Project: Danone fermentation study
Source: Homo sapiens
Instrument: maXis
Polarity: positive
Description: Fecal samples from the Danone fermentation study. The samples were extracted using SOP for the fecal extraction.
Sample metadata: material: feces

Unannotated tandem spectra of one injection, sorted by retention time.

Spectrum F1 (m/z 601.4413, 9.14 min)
601.4423 85
599.4847 4
599.4330 8
598.4610 8
431.7837 2
411.3534 2
366.1341 3
365.1351 5
346.3464 2
319.1832 6
318.1742 19
317.1724 100
316.1625 2
261.1060 4
139.1105 2
133.0878 2
117.0886 3

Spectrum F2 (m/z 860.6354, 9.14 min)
858.5781 39
679.4582 42
621.4169 39
563.3760 44
505.3349 40
447.2899 39
389.2557 37
331.2238 38
302.2057 54
273.1867 62
244.1664 65
233.1728 48
215.1453 37
186.1251 53
175.1324 88
117.0899 100
115.0738 40
99.0789 41

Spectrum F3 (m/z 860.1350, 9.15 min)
858.5796 49
737.5005 53
679.4583 61
621.4170 58
563.3737 50
505.3361 51
447.2951 58
389.2509 43
331.2279 42
302.2071 54
273.1865 73
244.1647 60
215.1446 69
186.1242 45
175.1320 82
117.0897 100
101.0946 50
99.0790 49

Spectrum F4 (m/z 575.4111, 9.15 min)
575.4125 64
573.4405 18
505.3425 19
389.2563 28
291.2178 18
233.1759 36
215.1490 32
195.8075 18
195.1455 30
175.1301 54
166.1286 26
157.1188 40
137.1056 72
117.0905 100
115.0718 21
108.0842 72
101.0949 22
99.0804 23

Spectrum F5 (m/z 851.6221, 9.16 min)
657.4737 11
320.2358 14
309.2281 9
291.2160 54
262.1955 46
233.1737 74
204.1554 23
195.1492 15
175.1323 100
159.1375 19
157.1215 21
137.1048 16
117.0901 88
115.0741 37
108.0849 31
101.0944 28
99.0798 31
87.0429 17

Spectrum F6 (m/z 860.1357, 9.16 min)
858.5821 72
795.5421 38
737.5017 49
679.4596 55
621.4178 60
563.3760 55
505.3325 51
447.2933 64
302.2064 66
273.1870 70
244.1647 70
233.1743 46
215.1446 52
186.1233 60
175.1323 79
117.0900 100
101.0946 46
99.0794 42

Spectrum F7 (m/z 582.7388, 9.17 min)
563.3795 25
505.3285 51
447.2902 66
429.2857 23
389.2504 39
387.2348 23
380.7503 24
302.2084 31
273.1844 41
267.1747 32
247.8315 42
244.1666 32
228.8163 36
186.1257 41
175.1356 24
117.0898 100
108.0863 24
81.0305 39

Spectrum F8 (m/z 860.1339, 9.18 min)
858.5807 75
737.5048 40
679.4622 48
621.4178 43
505.3359 40
447.2933 51
331.2265 40
302.2085 61
273.1871 79
244.1664 82
233.1743 57
215.1450 75
186.1243 53
175.1322 75
157.1209 44
117.0897 100
101.0950 50
99.0796 46

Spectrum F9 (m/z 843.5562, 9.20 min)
843.5559 100
841.9182 6
841.5854 48
841.2360 8
841.0779 40
839.5766 4
821.5627 5
821.0490 6
820.5488 12
429.2826 3
258.1652 4
229.1328 4
203.1310 4
200.1250 4
175.1313 4
99.0797 5
87.0430 29
81.0291 4

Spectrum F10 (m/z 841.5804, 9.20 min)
841.5840 100
839.9252 13
839.5901 27
839.1058 19
838.6150 14
838.5896 11
821.5469 10
821.0501 29
820.5562 29
792.0303 11
765.5116 9
365.1375 9
359.1991 8
229.1377 13
203.1268 26
175.1338 10
117.0903 15
87.0432 52

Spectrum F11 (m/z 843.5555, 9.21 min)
843.5590 100
841.9277 3
841.7021 3
841.5792 33
841.2429 4
841.0771 28
840.5925 3
839.6192 3
822.0558 4
821.0541 8
820.5618 5
533.3252 2
475.2855 3
261.1711 3
175.1350 3
117.0889 3
115.0738 3
87.0427 22

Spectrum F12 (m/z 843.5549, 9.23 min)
843.5565 100
841.9137 6
841.5817 31
841.2334 5
841.0823 24
840.8894 3
840.6368 3
839.6182 3
821.5455 4
821.0649 5
820.5615 7
475.2871 3
417.2466 4
229.1430 3
203.1260 5
200.1236 2
87.0425 22
81.0319 2

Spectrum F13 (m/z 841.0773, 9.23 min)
841.0804 100
839.0994 21
838.6068 25
837.5886 17
837.0829 9
822.0601 17
821.0624 26
820.5432 20
475.2874 12
203.1284 15
200.1222 12
175.1304 9
145.0847 8
117.0894 16
115.0725 9
101.0956 11
87.0417 47
81.0317 9

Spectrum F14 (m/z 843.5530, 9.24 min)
843.5550 100
841.9156 9
841.5811 46
841.0790 37
840.9097 9
840.6177 6
821.5572 4
821.0514 7
820.5486 8
649.4274 4
365.1357 5
316.2033 4
244.1618 4
229.1403 5
203.1283 4
175.1300 4
117.0911 5
87.0424 13

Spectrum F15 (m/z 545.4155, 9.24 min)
545.4189 100
543.4532 6
543.3927 5
542.4134 4
525.4487 3
523.0761 3
461.2806 3
351.2321 3
337.1027 6
261.1521 10
253.2051 4
251.1184 3
233.1163 55
219.1343 3
200.1562 3
195.1322 3
131.0553 3
102.0553 3

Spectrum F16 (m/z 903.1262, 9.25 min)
903.1266 100
901.6230 20
901.1426 9
900.6611 26
900.1491 19
899.9631 4
899.6539 13
873.6021 5
732.6600 4
564.3809 4
563.3730 5
561.3616 4
233.1734 7
176.1366 4
175.1338 4
117.0903 5
101.0703 4
87.0426 5

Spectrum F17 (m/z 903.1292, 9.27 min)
903.1295 100
901.6118 20
901.1509 13
900.6527 23
900.1487 27
899.9589 4
899.6717 12
899.1282 3
795.5469 2
563.3732 4
505.3346 2
447.2996 4
273.1882 3
244.1634 3
186.1255 2
175.1324 5
117.0896 4
99.0814 2

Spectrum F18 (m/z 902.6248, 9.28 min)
902.6257 100
900.6532 19
900.1456 16
899.6456 4
899.1327 3
795.5279 2
737.5042 2
679.4537 2
621.4222 4
563.3786 3
505.3363 3
447.2920 3
313.1993 2
291.2174 2
175.1312 2
117.0896 4
115.0747 2
99.0796 3

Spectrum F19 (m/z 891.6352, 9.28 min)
889.6566 100
887.6166 29
737.4962 41
679.4603 42
563.3790 35
447.2905 38
389.2699 38
302.2077 51
291.2213 35
273.1877 51
244.1651 69
233.1729 71
215.1442 57
186.1217 48
175.1324 82
117.0898 96
99.0789 35
81.0281 35

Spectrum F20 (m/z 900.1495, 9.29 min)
900.1494 100
898.1793 23
897.6573 24
853.5840 15
796.5591 16
795.5549 14
737.5065 14
679.4614 22
621.4178 24
563.3760 17
505.3335 19
447.2909 37
233.1735 16
175.1320 22
157.1246 16
117.0918 26
115.0752 15
99.0810 14

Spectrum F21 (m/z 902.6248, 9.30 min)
902.6275 100
900.6483 27
900.1488 21
899.6406 4
899.1390 2
796.5522 2
795.5498 2
737.5031 2
680.4592 2
679.4649 3
621.4158 3
563.3763 3
505.3338 4
447.2946 2
186.1240 2
175.1308 2
117.0901 3
87.0436 2

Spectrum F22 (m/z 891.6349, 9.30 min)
889.6631 42
888.6184 22
795.5394 26
679.4590 24
621.4187 29
563.3809 30
505.3358 38
447.2939 32
331.2302 24
273.1899 41
244.1672 41
233.1727 49
215.1471 24
186.1256 34
175.1319 66
157.1220 25
117.0900 100
99.0786 24

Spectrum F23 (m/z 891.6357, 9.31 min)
889.6608 48
679.4578 26
621.4202 26
563.3760 27
447.2988 26
331.2260 29
302.2100 48
273.1867 43
244.1649 51
233.1739 38
215.1444 48
186.1242 39
175.1317 59
157.1195 26
117.0897 100
115.0741 41
101.0958 35
99.0787 41

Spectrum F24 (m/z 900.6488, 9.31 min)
900.6477 100
899.1454 14
898.1783 12
897.6663 19
795.5402 14
737.4995 14
680.4645 11
679.4610 19
621.4167 26
619.3988 11
563.3755 23
505.3322 17
447.2961 22
233.1722 14
175.1318 17
157.1193 11
117.0889 25
115.0739 11

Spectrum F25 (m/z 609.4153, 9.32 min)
609.4138 100
606.4506 3
447.2934 5
438.7824 4
438.2898 4
389.2499 3
325.2166 4
313.2051 3
306.2057 5
273.1884 4
267.1741 3
247.8237 4
244.1661 5
186.1261 3
157.1225 7
117.0875 5
99.0778 3
81.0294 5

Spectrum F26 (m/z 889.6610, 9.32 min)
889.6578 62
888.1000 52
887.6006 65
737.5027 47
679.4615 39
621.4193 43
563.3763 58
505.3321 45
447.2952 61
302.2093 48
273.1877 62
244.1668 45
233.1737 50
215.1445 35
186.1234 39
175.1318 88
157.1210 41
117.0897 100

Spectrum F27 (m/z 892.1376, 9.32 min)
889.6611 43
679.4588 44
621.4182 45
563.3806 38
505.3346 36
360.2505 39
331.2284 41
302.2085 37
273.1878 79
244.1665 74
233.1747 60
215.1454 43
186.1238 42
175.1321 75
157.1207 36
117.0901 100
115.0746 32
101.0951 43

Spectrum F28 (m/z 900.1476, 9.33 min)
900.1467 100
898.1739 10
897.6729 12
853.5938 13
795.5445 18
737.5079 22
680.4653 9
679.4604 23
621.4219 15
563.3819 17
505.3365 20
447.2917 17
389.2567 15
273.1903 8
233.1756 9
175.1321 12
117.0907 14
115.0743 9

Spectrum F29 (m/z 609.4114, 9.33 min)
609.4141 100
563.3760 3
525.3552 3
506.3397 3
505.3354 5
496.3397 3
447.2919 3
380.2610 3
313.2022 3
273.1934 3
267.1780 6
247.8324 4
233.1753 3
186.1232 8
117.0888 3
101.0947 3
87.0437 3
81.0292 4

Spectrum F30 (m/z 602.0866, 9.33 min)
505.3412 34
496.8315 41
447.2900 40
409.2691 51
389.2503 70
380.2469 37
319.1840 94
313.1967 35
302.2055 46
273.1812 50
248.1668 35
247.8264 38
233.1742 55
215.1476 69
175.1302 39
117.0903 100
99.0803 32
81.0297 41

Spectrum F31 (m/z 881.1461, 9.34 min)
878.6193 12
349.2534 16
320.2365 14
291.2159 37
262.1951 31
233.1749 84
224.1656 12
204.1527 19
175.1320 100
166.1273 14
157.1208 22
137.1052 16
117.0895 74
115.0747 30
108.0848 20
101.0951 34
99.0797 27
87.0427 25

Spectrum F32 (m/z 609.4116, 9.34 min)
609.4123 100
563.3754 2
505.3338 4
503.3149 2
496.3360 2
447.2978 3
409.2560 2
302.2061 2
267.1772 5
247.8302 3
233.1720 3
186.1253 3
175.1308 3
157.1199 2
101.0953 3
99.0789 3
87.0417 3
81.0299 5

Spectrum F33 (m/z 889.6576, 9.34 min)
888.1064 68
887.6005 84
737.5026 49
679.4587 40
621.4178 55
563.3798 48
505.3346 54
447.2929 63
389.2529 43
302.2088 48
273.1879 58
244.1659 77
233.1740 47
215.1457 61
175.1323 100
157.1217 48
117.0901 90
99.0788 44

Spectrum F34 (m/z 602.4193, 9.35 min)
599.4208 70
563.3746 34
505.3316 34
467.3141 37
447.2890 50
438.7899 37
438.2884 47
389.2514 46
331.2281 37
319.1845 54
273.1859 35
247.8298 52
215.1487 34
186.1242 46
175.1282 36
117.0895 100
99.0794 34
81.0303 53

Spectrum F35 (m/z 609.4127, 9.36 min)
609.4126 100
505.3338 4
467.3040 5
447.2906 5
409.2695 4
371.2446 2
306.2053 2
302.2112 3
286.8569 3
273.1903 4
267.1787 9
248.1650 3
247.8285 3
244.1666 4
215.1464 3
186.1233 4
117.0901 6
99.0789 3

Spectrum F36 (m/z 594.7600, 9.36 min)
563.3745 24
447.2894 30
389.2526 29
310.3099 23
233.1748 39
215.1472 36
196.1388 20
195.1509 31
186.1262 27
175.1333 81
166.1271 33
137.1058 25
117.0897 100
115.0727 30
108.0848 50
99.0776 30
87.0408 19
81.0295 31

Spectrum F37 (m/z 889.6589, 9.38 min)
888.1015 65
887.5977 76
853.5823 44
737.5028 55
679.4620 58
621.4194 62
563.3775 52
505.3359 49
447.2923 62
389.2550 45
302.2086 71
273.1866 73
244.1659 61
233.1752 47
186.1236 47
175.1319 77
117.0900 100
99.0785 50

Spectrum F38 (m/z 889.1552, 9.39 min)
887.6019 86
795.5453 51
737.5002 65
679.4586 75
621.4177 56
563.3776 57
505.3352 56
447.2921 53
389.2563 47
302.2066 56
273.1870 80
244.1652 64
233.1749 50
215.1460 53
186.1229 43
175.1315 80
117.0900 100
101.0946 47

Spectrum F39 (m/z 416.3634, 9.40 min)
416.3654 100
414.3327 2
219.1193 2
206.1227 4
192.1105 4
191.1064 19
177.0912 4
164.0810 5
163.1083 2
163.0719 2
153.0824 2
152.0789 18
151.0743 64
150.0672 15
140.9809 2
129.0675 2
122.0750 2
97.1011 2

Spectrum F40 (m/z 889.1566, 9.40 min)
887.6000 71
795.5422 46
737.5005 60
679.4583 58
621.4168 59
563.3788 46
505.3352 50
447.2930 54
389.2519 46
331.2256 48
302.2070 48
273.1854 68
244.1653 62
215.1440 44
186.1243 46
175.1332 50
117.0900 100
99.0784 45

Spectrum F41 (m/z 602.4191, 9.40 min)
563.3727 74
505.3359 48
467.3139 57
447.2944 78
438.7886 58
389.2510 99
351.2245 57
302.2045 47
273.1868 63
247.8298 86
244.1640 77
233.1740 84
215.1475 47
186.1239 100
175.1312 60
117.0899 68
99.0801 56
81.0304 46

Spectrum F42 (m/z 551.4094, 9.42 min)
495.3493 16
483.3458 18
428.2874 12
427.2843 32
412.2833 11
411.2883 41
292.1612 17
291.1594 100
289.1420 7
275.1616 8
273.1509 16
237.1120 9
235.0937 38
219.0975 33
218.0863 9
217.0846 67
165.0532 10
142.9365 8

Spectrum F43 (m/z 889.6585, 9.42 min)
888.0976 76
887.5977 72
737.4990 48
679.4594 55
621.4180 55
563.3737 50
505.3401 45
447.2920 61
302.2073 47
273.1862 67
244.1654 73
233.1733 51
215.1447 62
186.1227 55
175.1318 80
117.0896 100
101.0949 43
99.0791 47

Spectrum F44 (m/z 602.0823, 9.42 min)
505.3343 96
467.3107 58
447.2907 94
438.2910 74
409.2630 58
389.2503 98
331.2102 52
313.1986 51
305.8745 65
273.1848 83
267.1765 100
247.8282 67
215.1446 73
186.1228 85
175.1309 59
117.0891 83
99.0787 49
87.0430 48

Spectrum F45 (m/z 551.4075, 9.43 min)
549.3267 9
548.4358 12
511.2784 10
483.3493 39
428.2892 20
427.2794 33
411.2871 54
359.2215 11
355.2257 13
298.3459 10
292.1596 17
291.1571 100
237.1084 14
235.0968 51
219.0999 35
217.0835 39
205.0910 11
142.9391 21

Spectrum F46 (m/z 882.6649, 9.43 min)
882.6673 100
880.6146 45
880.2776 28
349.2544 22
320.7391 17
291.2155 47
262.1945 48
233.1738 87
204.1541 47
175.1322 83
166.1277 22
157.1207 44
117.0890 72
115.0744 36
108.0851 22
101.0945 37
99.0789 33
87.0417 34

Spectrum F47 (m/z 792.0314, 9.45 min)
792.0383 100
790.0612 12
789.5609 67
789.0563 19
788.5474 16
788.0663 10
768.5270 8
747.4857 10
337.1066 9
227.2025 27
215.1620 9
206.1417 12
175.1319 9
157.1204 20
137.1042 8
99.0797 12
87.0431 13
81.0280 13

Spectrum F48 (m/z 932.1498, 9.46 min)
932.1495 100
930.6381 28
930.1854 9
930.1384 5
929.6682 21
929.5768 4
929.1732 15
928.6528 5
928.1452 3
907.6171 4
795.5462 5
737.4953 7
621.4073 3
505.3301 4
389.2513 5
117.0895 7
101.0680 5
81.0275 3

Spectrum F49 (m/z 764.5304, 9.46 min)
764.5291 100
762.8706 20
762.5370 21
737.5060 7
563.3801 5
525.3532 4
467.8107 4
447.2966 5
438.2871 7
409.2736 4
389.2527 4
371.2433 4
305.8727 8
235.1615 4
233.1727 4
117.0904 6
101.0687 7
99.0806 4

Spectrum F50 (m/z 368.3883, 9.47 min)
368.3885 100
366.2076 1
366.1375 23
365.1311 1
358.2266 1
327.2018 1
240.8568 1
229.2355 1
183.0291 1
162.9093 1
158.0790 1
151.1497 1
149.1401 1
116.1019 1
102.0903 1
100.0729 1

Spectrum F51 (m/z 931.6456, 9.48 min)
931.6450 100
929.6698 20
929.1699 17
928.6574 6
928.1685 3
927.2111 2
912.6371 3
853.5811 3
795.5520 3
738.5028 2
679.4652 4
621.4147 3
563.3840 3
505.3297 4
233.1757 3
186.1225 2
117.0907 2
99.0787 2

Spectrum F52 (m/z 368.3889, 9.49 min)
368.3880 100
366.1374 26
366.0711 1
365.1371 1
337.1499 1
323.7581 1
295.8176 1
256.2635 1
243.2565 1
243.2094 1
241.0098 1
162.1987 1
130.1239 1
114.0877 1
103.0923 1
102.0910 1
88.0728 1
85.0987 1

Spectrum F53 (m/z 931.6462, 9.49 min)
931.6474 100
929.6700 15
929.5880 3
929.1701 15
928.6547 4
928.1605 4
853.5931 3
795.5477 3
737.4998 2
679.4651 3
622.4240 2
621.4190 4
563.3779 3
505.3327 2
389.2505 2
175.1331 4
117.0891 3
99.0795 2

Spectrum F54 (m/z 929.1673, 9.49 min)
929.1625 100
927.6548 15
927.1765 19
926.6987 26
911.6340 16
853.5869 13
795.5420 17
737.4968 19
679.4573 36
621.4243 17
619.3989 13
563.3826 33
505.3408 14
447.3027 24
233.1753 13
175.1302 24
117.0893 25
99.0791 14

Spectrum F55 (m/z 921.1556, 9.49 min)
917.6203 54
917.1237 50
737.5051 29
679.4656 28
621.4269 31
505.3371 30
447.2934 34
389.2500 24
302.2064 36
273.1913 25
244.1667 52
233.1775 27
215.1444 42
175.1317 87
117.0904 100
115.0734 36
99.0793 28
81.0293 24

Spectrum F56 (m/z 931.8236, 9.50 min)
931.8234 100
929.8473 23
929.3450 22
928.8407 4
928.3444 4
911.8018 1
853.7551 2
795.6901 2
737.6467 3
679.5869 2
621.5335 2
563.4861 2
505.4393 2
447.3750 3
186.1612 1
175.1667 2
157.1522 2
117.1124 4

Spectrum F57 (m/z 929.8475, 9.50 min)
929.8492 100
928.3428 15
927.7855 14
927.3726 11
926.8695 13
854.7490 11
853.7506 13
795.6943 22
737.6442 14
679.5879 19
621.5348 27
563.4854 22
505.4308 14
186.1604 11
175.1646 14
157.1537 19
117.1121 47
99.0982 18

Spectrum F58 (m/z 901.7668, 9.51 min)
901.7723 100
899.7906 29
899.4538 3
899.2921 25
898.8094 4
897.8264 4
879.7744 3
879.2687 10
878.7649 9
823.6957 3
679.6012 3
563.4844 3
389.3248 5
233.2183 3
229.1859 5
203.1714 3
175.1667 3
87.0588 21

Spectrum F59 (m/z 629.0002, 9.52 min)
629.0003 100
627.3544 3
626.7399 10
625.7462 7
621.6598 5
505.5371 4
503.5070 3
389.4006 3
345.3394 3
344.6966 3
331.3271 3
302.3193 3
286.9718 4
248.2589 3
244.2595 4
186.1981 5
175.2013 3
81.0609 5

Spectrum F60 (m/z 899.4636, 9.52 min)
899.4647 100
897.4885 21
896.9797 25
896.0043 12
879.9276 13
879.4434 26
878.9293 30
842.5648 11
842.2333 17
649.6600 10
233.2608 13
229.2324 10
203.2030 13
175.1976 12
159.1970 12
99.1161 13
87.0756 68
81.0604 14
